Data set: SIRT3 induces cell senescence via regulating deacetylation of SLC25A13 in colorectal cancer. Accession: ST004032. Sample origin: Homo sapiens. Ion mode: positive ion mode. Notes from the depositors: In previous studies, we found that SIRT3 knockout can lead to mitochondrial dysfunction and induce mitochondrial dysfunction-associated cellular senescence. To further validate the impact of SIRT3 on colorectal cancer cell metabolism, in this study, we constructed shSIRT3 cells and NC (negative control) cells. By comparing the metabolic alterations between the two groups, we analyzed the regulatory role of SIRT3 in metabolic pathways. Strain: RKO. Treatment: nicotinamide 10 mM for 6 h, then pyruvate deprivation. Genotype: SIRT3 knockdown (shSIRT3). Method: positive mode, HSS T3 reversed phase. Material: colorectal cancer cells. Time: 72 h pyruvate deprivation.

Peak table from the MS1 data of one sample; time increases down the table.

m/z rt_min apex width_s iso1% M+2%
728.554 12.23 1.6e6 13 40 22
496.338 12.23 1.6e6 22 - -
776.578 12.23 1.6e6 30 - -
726.536 12.23 1.4e6 17 - -
703.543 12.23 1.4e6 19 - -
811.598 12.23 1.4e6 24 - -
690.538 12.23 1.3e6 14 - -
512.501 12.23 1.2e6 3 - -
81.392 12.23 9.8e5 20 - -
738.502 12.23 8.8e5 17 - -
272.221 12.23 8.7e5 4 - -
84.284 12.23 7.9e5 25 - -
87.509 12.23 7.8e5 19 - -
84.731 12.23 7.1e5 20 - -
673.524 12.23 7.1e5 14 - -
462.295 12.23 6.4e5 4 - -
757.617 12.23 5.0e5 9 - -
457.348 12.23 4.9e5 5 - -
254.210 12.23 4.8e5 4 - -
81.729 12.23 4.7e5 11 - -
662.471 12.23 4.5e5 18 - -
786.671 12.23 4.2e5 13 - -
790.607 12.23 3.8e5 10 - -
768.548 12.24 5.2e6 19 55 -
767.536 12.24 2.5e6 19 - -
174.127 12.24 2.3e6 4 - -
812.610 12.24 1.6e6 20 53 -
741.521 12.24 1.3e6 16 - -
774.534 12.24 1.1e6 21 78 -
776.549 12.24 7.8e5 16 - -
147.085 12.24 7.4e5 15 - -
795.567 12.24 7.3e5 14 - -
256.226 12.24 6.8e5 5 - -
701.491 12.24 5.1e5 17 - -
162.110 12.24 3.4e5 18 - -
190.143 12.24 3.4e5 18 - -
809.645 12.24 3.3e5 5 - -
81.281 12.24 2.9e5 9 - -
136.021 12.26 2.0e6 82 - -
769.588 12.26 2.0e6 35 - -
391.282 12.26 1.1e6 11 26 -
642.358 12.26 8.9e5 3 - -
771.568 12.26 8.6e5 26 - -
672.521 12.26 7.9e5 5 - -
303.230 12.26 7.6e5 6 - -
775.598 12.26 4.6e5 22 - -
650.472 12.26 4.4e5 27 - -
81.504 12.26 4.3e5 21 - -
81.169 12.26 4.1e5 20 - -
175.122 12.27 3.7e6 26 14 -
144.981 12.27 2.8e6 23 - -
341.242 12.27 2.0e6 3 - -
570.352 12.27 1.8e6 8 42 -
146.980 12.27 1.5e6 25 - -
628.496 12.27 1.1e6 5 - -
242.246 12.27 8.4e5 7 - -
779.572 12.27 4.0e5 18 - -
98.060 12.27 3.5e5 8 - -
244.226 12.29 2.9e6 3 - -
198.184 12.29 1.7e6 5 - -
209.152 12.29 1.6e6 6 - -
584.470 12.29 1.2e6 5 32 -
192.083 12.29 1.1e6 4 - -
208.168 12.29 1.1e6 5 - -
271.225 12.29 8.0e5 7 - -
181.158 12.29 7.0e5 6 - -
211.168 12.29 7.0e5 7 - -
173.132 12.29 6.5e5 5 - -
128.106 12.29 6.2e5 31 - -
90.091 12.29 5.8e5 16 - -
109.076 12.29 5.2e5 18 - -
79.021 12.29 3.5e5 16 - -
147.116 12.29 3.1e5 6 - -
385.268 12.30 2.0e6 4 - -
191.142 12.30 8.4e5 5 - -
163.147 12.30 8.2e5 5 - -
193.158 12.30 7.1e5 7 - -
589.425 12.30 6.9e5 6 - -
175.147 12.30 6.4e5 6 - -
345.219 12.30 4.6e5 3 - -
214.179 12.30 4.0e5 5 - -
96.044 12.30 3.7e5 8 - -
125.090 12.31 3.5e6 19 - -
300.288 12.31 9.0e5 7 - -
104.070 12.31 4.8e5 10 - -
161.106 12.33 3.3e6 82 - -
255.230 12.33 3.2e6 3 - -
282.277 12.33 3.0e6 8 23 -
270.184 12.33 2.0e6 3 - -
317.282 12.33 1.2e6 10 - -
133.075 12.33 1.1e6 80 - -
237.220 12.33 8.0e5 9 - -
345.183 12.33 6.3e5 3 - -
198.127 12.33 5.9e5 28 - -
172.169 12.33 5.6e5 4 - -
226.215 12.33 3.6e5 8 - -
112.519 12.33 3.1e5 6 - -
612.347 12.34 2.3e6 5 36 -
206.189 12.34 1.9e6 3 - -
302.213 12.34 1.9e6 6 - -
